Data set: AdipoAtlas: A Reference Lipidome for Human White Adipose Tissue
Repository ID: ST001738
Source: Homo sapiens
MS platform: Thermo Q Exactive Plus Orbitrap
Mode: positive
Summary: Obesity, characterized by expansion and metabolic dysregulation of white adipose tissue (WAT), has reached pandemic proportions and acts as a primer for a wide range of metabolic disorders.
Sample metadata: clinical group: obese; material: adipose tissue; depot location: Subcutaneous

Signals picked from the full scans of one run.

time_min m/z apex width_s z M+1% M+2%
0.05 158.027 3.5e7 5 - - -
0.13 158.027 4.6e7 6 - - -
0.14 141.000 1.6e7 8 - - -
0.39 214.090 2.9e8 19 - - -
0.39 158.027 4.4e7 9 1 0 -
0.39 141.000 1.5e7 8 - - -
0.41 123.079 6.7e6 2 - - -
0.49 231.116 1.0e7 4 1 13 -
0.50 153.102 6.4e7 2 - - -
0.50 113.071 9.9e6 2 - - -
0.50 102.092 5.3e7 2 1 6 -
0.50 111.092 3.8e7 2 - - -
0.50 125.107 3.1e7 2 - - -
0.50 141.102 2.7e7 3 - - -
0.50 127.087 2.4e7 2 - - -
0.50 114.092 2.4e7 2 - - -
0.50 112.076 1.9e7 2 - - -
0.50 116.107 1.9e7 2 - - -
0.50 139.123 1.8e7 2 - - -
0.50 144.982 1.7e7 6 1 3 42
0.50 122.071 1.7e7 2 - - -
0.50 169.134 1.7e7 2 - - -
0.50 113.108 1.6e7 2 - - -
0.50 143.118 1.3e7 2 - - -
0.50 128.107 1.3e7 2 - - -
0.50 172.133 1.3e7 2 - - -
0.50 168.113 1.2e7 3 - - -
0.50 112.087 1.2e7 3 - - -
0.50 129.102 1.1e7 2 - - -
0.50 126.103 1.0e7 3 - - -
0.50 156.138 9.9e6 3 - - -
0.50 142.123 9.7e6 2 - - -
0.50 151.087 9.4e6 2 - - -
0.50 124.087 9.4e6 2 - - -
0.50 144.138 9.3e6 2 - - -
0.50 100.076 9.1e6 7 - - -
0.50 154.134 8.4e6 3 - - -
0.50 171.149 8.4e6 2 - - -
0.50 263.187 7.6e6 2 - - -
0.50 193.145 7.3e6 2 - - -
0.50 212.139 7.0e6 2 - - -
0.50 158.154 6.4e6 2 - - -
0.50 213.160 6.4e6 2 - - -
0.52 214.090 1.3e8 24 - - -
0.64 144.982 1.1e7 7 - - -
0.67 158.027 6.5e6 7 - - -
0.71 100.076 6.2e6 3 - - -
0.83 144.982 9.2e6 3 - - -
0.90 118.123 1.5e7 2 - - -
0.96 216.923 1.5e7 5 1 3 33
0.96 189.073 6.2e6 9 1 8 -
0.97 226.951 9.7e7 6 1 3 1
0.97 158.964 2.0e7 6 1 2 -
0.97 362.926 1.7e7 6 1 5 -
0.97 430.914 1.5e7 5 1 8 -
0.97 294.939 9.0e6 6 1 6 -
0.97 498.901 8.1e6 5 1 8 -
0.98 118.123 9.8e7 5 1 7 -
0.98 202.180 4.8e7 8 1 11 -
0.98 164.128 6.4e6 8 1 10 -
0.99 261.131 8.3e6 6 1 10 -
0.99 114.067 8.1e6 10 - - -
0.99 432.280 7.4e6 9 1 19 -
0.99 476.307 6.5e6 9 - - -
1.00 118.123 9.3e7 5 1 7 -
1.00 173.079 3.1e7 7 1 7 -
1.00 316.212 1.9e7 8 1 17 -
1.00 217.105 1.8e7 6 1 8 -
1.00 239.149 1.6e7 9 1 11 4
1.00 151.097 1.3e7 12 1 6 -
1.00 344.228 1.2e7 9 1 15 -
1.00 388.254 9.0e6 9 1 18 -
1.00 129.052 7.3e6 9 - - -
1.01 195.123 2.5e7 9 1 8 -
1.01 300.202 1.1e7 9 1 14 -
1.01 248.222 1.3e7 9 1 15 -
1.07 133.076 3.2e7 5 1 9 -
1.08 123.056 1.9e7 11 1 7 -
1.09 172.072 1.1e7 11 1 7 -
1.11 218.129 2.7e7 8 1 13 -
1.14 158.027 7.1e6 25 - - -
1.21 165.048 9.9e6 9 1 8 5
1.21 179.064 6.6e6 9 - - -
1.28 207.159 9.5e7 8 1 0 1
1.28 224.186 2.6e7 8 1 10 21
1.29 208.162 1.0e7 8 1 5 -
1.33 144.982 8.4e6 5 - - -
1.39 205.080 1.0e8 9 1 12 5
1.40 214.180 8.0e6 13 1 13 -
1.52 158.027 6.5e6 27 - - -
1.64 229.199 7.1e6 16 1 7 -
1.66 228.196 5.0e7 17 - - -
1.66 250.178 1.5e7 17 1 13 -
1.66 144.982 9.6e6 13 - - -
1.80 144.982 1.0e7 8 - - -
1.91 198.185 1.1e7 111 - - -
1.91 144.982 1.0e7 6 - - -
2.04 144.982 9.7e6 7 - - -
2.05 286.144 2.4e7 17 1 18 1
2.05 294.227 2.2e7 13 1 15 1
2.05 277.201 2.2e7 13 1 15 1
2.05 171.138 2.0e7 13 1 11 1
2.17 158.027 6.7e6 13 - - -
2.23 158.027 6.8e6 7 - - -
2.25 144.982 8.4e6 8 - - -
2.35 144.982 7.5e6 3 - - -
2.38 144.982 8.1e6 4 - - -
2.40 158.027 6.7e6 10 - - -
2.42 415.211 7.5e7 15 1 26 3
2.42 432.238 5.9e7 15 1 26 4
2.42 119.086 8.7e6 10 1 10 -
2.47 119.086 7.2e6 4 - - -
2.55 312.159 6.6e6 20 1 22 -
2.57 158.027 7.1e6 9 - - -
2.62 158.027 7.1e6 13 - - -
2.67 144.982 8.2e6 3 - - -
2.69 144.982 8.8e6 3 - - -
2.74 358.201 7.3e6 13 1 23 2
2.77 198.185 1.1e7 94 - - -
2.84 144.982 8.6e6 5 - - -
2.91 158.027 6.6e6 8 - - -
3.01 158.027 6.6e6 7 - - -
3.02 144.982 8.4e6 3 - - -
3.06 144.982 8.4e6 4 - - -
3.11 144.982 8.4e6 4 - - -
3.16 158.027 7.8e6 21 - - -
3.19 144.982 8.7e6 9 - - -
3.32 144.982 8.8e6 5 - - -
3.40 144.982 9.0e6 6 - - -
3.47 221.117 6.7e6 13 1 14 1
3.48 294.206 2.7e7 12 1 18 2
3.57 304.300 1.1e7 13 1 23 2
3.74 144.982 9.1e6 19 - - -
3.75 267.172 4.1e7 11 1 12 1
3.75 211.109 1.1e7 11 1 9 1
3.79 200.201 6.6e6 10 1 14 -
3.98 308.256 1.2e7 12 1 18 -
3.99 149.023 2.0e7 3 - - -
4.00 286.274 1.6e7 13 1 17 1
4.02 144.982 8.8e6 17 - - -
4.02 205.086 1.3e7 4 - - -
4.04 149.023 5.0e7 3 - - -
4.08 149.023 8.6e7 2 - - -
4.08 158.027 7.7e6 37 1 7 -
4.14 144.982 8.8e6 2 - - -
4.15 158.027 7.8e6 4 - - -
4.17 150.027 1.6e7 6 - - -
4.19 279.159 2.3e8 11 1 18 1
4.19 149.023 1.9e8 12 1 0 -
4.19 205.086 8.6e7 11 1 0 1
4.19 301.141 4.3e7 12 - - -
4.19 317.115 8.5e6 12 1 19 7
4.19 100.076 6.2e6 19 - - -
4.20 206.089 1.2e7 11 1 7 -
4.21 302.144 7.2e6 12 - - -
4.30 149.023 3.8e7 3 - - -
4.30 158.027 7.3e6 4 - - -
4.34 144.982 9.0e6 6 - - -
4.50 310.272 1.1e7 14 1 18 2
4.52 288.290 1.8e7 13 1 17 -
4.60 144.982 8.8e6 9 - - -
4.77 158.027 8.1e6 30 - - -
4.88 158.027 8.0e6 8 - - -
4.94 282.279 1.1e7 12 1 19 -
4.96 300.290 4.5e7 12 1 18 2
4.97 322.272 3.2e7 13 1 18 2
5.00 198.185 1.2e7 64 - - -
5.00 100.076 6.2e6 24 - - -
5.03 144.982 9.1e6 19 - - -
5.08 158.027 7.9e6 10 - - -
5.15 144.982 9.9e6 10 - - -
5.18 520.340 6.4e6 13 - - -
5.23 158.027 8.2e6 4 - - -
5.29 144.982 8.5e6 4 - - -
5.49 158.027 8.7e6 16 - - -
5.55 158.027 8.1e6 5 - - -
5.56 144.982 9.1e6 5 - - -
5.65 144.982 9.4e6 2 - - -
5.68 144.982 8.6e6 2 - - -
5.71 144.982 9.0e6 4 - - -
5.75 198.185 1.2e7 88 - - -
5.75 144.982 9.6e6 8 - - -
5.91 158.027 8.7e6 21 - - -
5.97 158.027 8.4e6 10 - - -
6.06 144.982 9.3e6 2 - - -
6.06 100.076 6.2e6 10 - - -
6.08 403.361 7.0e6 12 1 24 3
6.15 529.400 7.6e6 13 1 26 -
6.20 144.982 9.6e6 5 - - -
6.22 104.107 6.5e6 4 1 8 -
6.29 158.027 8.5e6 13 - - -
6.31 496.340 4.0e7 14 1 25 4
6.31 104.107 1.1e7 8 - - -
6.37 104.107 9.5e6 3 - - -
6.38 100.076 6.2e6 31 - - -
6.38 144.982 9.0e6 3 - - -
6.40 144.982 9.8e6 20 - - -
6.47 275.258 6.6e6 9 1 15 1
6.51 104.107 1.4e7 10 - - -
6.55 104.107 1.5e7 5 1 6 -
